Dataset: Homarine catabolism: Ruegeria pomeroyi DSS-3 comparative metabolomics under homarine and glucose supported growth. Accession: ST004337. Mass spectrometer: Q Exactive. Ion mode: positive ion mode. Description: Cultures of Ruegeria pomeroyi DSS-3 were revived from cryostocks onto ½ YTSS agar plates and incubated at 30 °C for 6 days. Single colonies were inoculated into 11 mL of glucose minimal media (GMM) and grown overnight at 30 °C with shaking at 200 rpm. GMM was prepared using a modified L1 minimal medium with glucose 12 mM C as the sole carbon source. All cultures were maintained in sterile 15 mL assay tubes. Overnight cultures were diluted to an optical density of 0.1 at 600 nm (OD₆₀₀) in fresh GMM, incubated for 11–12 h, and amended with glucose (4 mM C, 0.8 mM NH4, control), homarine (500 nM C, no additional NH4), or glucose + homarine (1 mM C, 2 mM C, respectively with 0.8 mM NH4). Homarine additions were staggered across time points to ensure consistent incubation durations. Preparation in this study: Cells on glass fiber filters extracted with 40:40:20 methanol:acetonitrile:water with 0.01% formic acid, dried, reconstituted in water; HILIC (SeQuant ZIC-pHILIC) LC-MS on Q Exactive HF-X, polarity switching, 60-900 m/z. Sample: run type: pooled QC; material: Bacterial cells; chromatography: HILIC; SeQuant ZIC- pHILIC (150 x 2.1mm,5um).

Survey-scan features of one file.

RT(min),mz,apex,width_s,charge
0.13,110.0605,1.0e5,5,-
0.13,125.1076,9.8e4,6,-
0.13,160.0970,9.2e4,5,-
0.13,141.0771,8.9e4,4,-
0.13,97.0402,8.4e4,30,-
0.13,76.0764,8.2e4,8,-
0.13,155.1180,7.5e4,6,-
0.13,151.0867,7.4e4,4,-
0.13,112.0761,7.3e4,7,-
0.13,86.0971,7.1e4,4,-
0.13,358.2955,6.8e4,4,-
0.13,132.1021,6.7e4,13,-
0.13,154.1339,6.6e4,6,-
0.13,96.0450,6.4e4,5,-
0.13,152.0707,6.4e4,4,-
0.13,153.1024,6.2e4,4,-
0.13,124.0409,5.5e4,4,-
0.13,169.0973,5.4e4,4,-
0.13,112.0625,5.3e4,10,-
0.13,70.0407,5.3e4,5,-
0.13,129.0774,5.1e4,4,-
0.13,144.1020,5.1e4,8,-
0.13,142.0864,5.0e4,7,-
0.13,269.2113,4.9e4,5,-
0.13,158.0814,4.8e4,4,-
0.13,126.0915,4.7e4,4,-
0.13,128.0708,4.6e4,10,-
0.13,167.0817,4.5e4,4,-
0.13,153.0659,4.3e4,5,-
0.13,60.0567,4.2e4,7,-
0.13,143.1181,3.7e4,4,-
0.13,152.0932,3.6e4,5,-
0.13,211.1078,3.6e4,5,-
0.13,146.0813,3.2e4,10,-
0.14,520.3556,1.4e5,9,-
0.14,130.0613,1.3e5,13,-
0.14,396.3952,5.5e4,6,-
0.14,257.1532,5.0e4,10,-
0.16,297.1923,2.6e4,20,-
0.16,245.0956,2.3e4,12,-
0.16,358.2015,1.7e4,31,-
0.16,288.2534,1.6e4,31,-
0.17,358.2337,2.3e4,20,-
0.19,352.2596,3.0e4,26,-
0.21,154.1228,1.7e4,5,-
0.22,145.0721,1.7e4,41,-
0.24,136.0217,7.9e4,31,-
0.24,122.0604,2.8e4,41,-
0.24,184.8891,2.7e4,41,-
0.24,475.2976,2.4e4,12,-
0.24,199.1695,2.1e4,61,-
0.24,365.3166,1.7e4,39,-
0.25,428.2758,3.5e4,27,-
0.29,60.0582,9.0e4,14,-
0.29,275.1173,2.1e4,22,-
0.29,133.0631,1.8e4,12,-
0.29,115.0757,1.8e4,24,-
0.29,81.0535,1.7e4,22,-
0.29,217.1073,1.7e4,17,-
0.32,89.1080,6.0e4,42,-
0.32,708.5116,2.7e4,36,-
0.34,144.9276,7.6e4,71,-
0.34,106.0656,1.7e4,32,-
0.34,424.3636,1.6e4,16,-
0.35,73.0656,2.3e4,39,-
0.37,136.0759,7.4e4,66,-
0.42,127.0732,5.7e4,30,-
0.42,709.5156,1.8e4,21,-
0.42,200.8630,1.6e4,26,-
0.43,538.1639,1.7e4,42,-
0.46,91.0297,1.2e5,31,-
0.49,133.0636,2.4e4,10,-
0.49,408.3684,1.6e4,16,-
0.52,319.0549,1.7e4,59,-
0.52,141.0911,1.6e4,31,-
0.57,127.0729,5.4e4,12,-
0.57,107.9672,3.1e4,61,-
0.58,168.9461,1.6e4,54,-
0.64,373.9950,2.0e4,54,-
0.64,162.1108,1.9e4,41,-
0.70,179.1625,2.9e4,63,-
0.70,537.1662,2.6e4,62,-
0.72,140.0108,1.6e4,58,-
0.75,133.0636,3.0e4,30,-
0.76,91.0297,9.7e4,27,-
0.76,392.2878,1.9e4,62,-
0.78,211.1695,1.9e4,60,-
0.80,493.3273,2.3e4,61,-
0.82,224.1646,1.9e4,26,-
0.83,420.3321,1.6e4,56,-
0.85,166.0500,1.6e4,34,-
0.88,112.1125,2.1e4,59,-
0.91,84.0644,1.2e5,58,-
0.91,147.0806,1.6e4,33,-
0.93,95.0609,1.3e5,29,-
0.98,108.0686,1.8e4,51,-
1.08,137.0823,3.6e4,5,-
1.08,149.0824,2.4e4,9,-
1.08,300.2898,2.2e4,7,-
1.08,167.0930,2.1e4,7,-
1.08,272.2586,1.9e4,15,-
1.08,139.0980,1.6e4,6,-
1.09,256.0592,1.8e4,53,-
1.13,180.0446,2.4e4,63,-
1.14,235.0807,3.1e4,57,-
1.16,79.0424,1.6e4,31,-
1.17,127.0729,7.1e4,36,-
1.17,792.5754,3.3e4,6,-
1.17,243.2069,2.7e4,63,-
1.19,179.1260,5.0e4,66,-
1.19,313.1765,4.5e4,39,-
1.19,198.1280,4.3e4,17,-
1.19,234.1854,4.1e4,26,-
1.20,672.4908,1.2e5,10,1
1.20,694.3284,7.9e4,8,-
1.20,536.1653,7.3e4,28,-
1.20,105.0452,6.8e4,64,-
1.20,462.3537,5.8e4,4,-
1.22,712.3383,1.4e5,8,-
1.22,554.1763,8.2e4,11,-
1.22,542.3898,8.1e4,12,-
1.22,300.7004,8.0e4,10,-
1.22,571.8167,7.9e4,12,-
1.22,343.2957,5.9e4,17,-
1.22,848.6323,5.2e4,6,-
1.22,426.2151,5.0e4,16,-
1.22,208.1698,3.0e4,66,-
1.23,453.2377,1.2e5,7,2
1.23,482.3328,9.8e4,9,-
1.23,628.1959,6.8e4,5,1
1.23,596.2917,6.4e4,17,-
1.23,198.1490,6.1e4,75,-
1.23,586.4164,5.6e4,6,-
1.23,680.4792,5.0e4,5,-
1.23,176.1395,4.5e4,23,-
1.23,69.0455,3.3e4,10,-
1.23,216.0669,2.7e4,5,-
1.25,300.1987,1.2e5,10,-
1.25,528.3741,1.1e5,8,-
1.25,790.5887,8.3e4,10,-
1.25,730.5320,8.1e4,7,-
1.25,106.0530,7.4e4,72,-
1.25,656.3493,7.3e4,12,-
1.25,480.1583,7.1e4,7,-
1.25,389.1121,6.4e4,6,-
1.25,252.1660,5.9e4,9,-
1.25,554.3895,5.0e4,10,-
1.25,88.1127,4.8e4,33,-
1.25,133.0636,3.3e4,6,-
1.27,508.2390,9.1e4,11,-
1.27,108.0812,8.1e4,344,-
1.27,504.3348,5.7e4,6,-
1.27,107.0707,2.6e4,47,-
1.28,91.0297,1.3e5,132,-
1.28,551.2705,1.0e5,10,-
1.28,454.3014,8.7e4,17,-
1.28,512.3799,8.5e4,11,-
1.28,473.2650,8.1e4,17,-
1.28,468.3171,7.9e4,13,-
1.28,615.4503,7.7e4,12,-
1.28,458.2535,6.3e4,13,-
1.28,496.3477,6.2e4,15,-
1.28,227.3596,6.1e4,12,-
1.28,514.3588,5.8e4,6,-
1.28,116.1073,5.2e4,16,-
1.30,470.3329,1.3e5,18,-
1.30,698.3587,1.2e5,12,-
1.30,450.2340,1.2e5,18,-
1.30,572.3065,1.1e5,17,-
1.30,538.2862,1.1e5,18,-
1.30,410.2750,1.0e5,16,-
1.30,564.8079,7.2e4,7,-
1.30,643.3266,7.0e4,15,-
1.30,448.3080,6.9e4,14,-
1.30,585.2954,6.6e4,16,-
1.30,396.3950,6.4e4,18,-
1.30,226.1591,5.9e4,21,-
1.30,89.0352,3.1e4,10,-
1.31,404.2819,8.2e4,15,-
1.31,600.3213,6.6e4,17,-
1.31,446.2924,6.4e4,20,-
1.31,574.2541,6.1e4,9,-
1.31,420.2232,5.7e4,15,-
1.33,74.0608,1.1e5,337,-
1.33,587.3103,1.1e5,18,-
1.33,390.2232,1.0e5,18,-
1.33,486.3646,5.3e4,11,-
1.33,256.1657,5.1e4,37,-
1.33,352.2117,4.6e4,19,-
1.33,439.3095,3.6e4,8,-
1.34,289.1762,7.8e4,15,-
1.34,390.2656,6.4e4,17,-
1.34,424.3266,6.1e4,20,-
1.34,250.9879,6.0e4,36,-
1.34,614.3009,5.7e4,15,-
1.34,506.3500,5.5e4,6,-
1.34,133.0766,5.0e4,7,-
1.34,432.2751,4.7e4,10,-
1.34,471.3359,4.1e4,13,-
1.36,62.9825,8.1e4,77,-
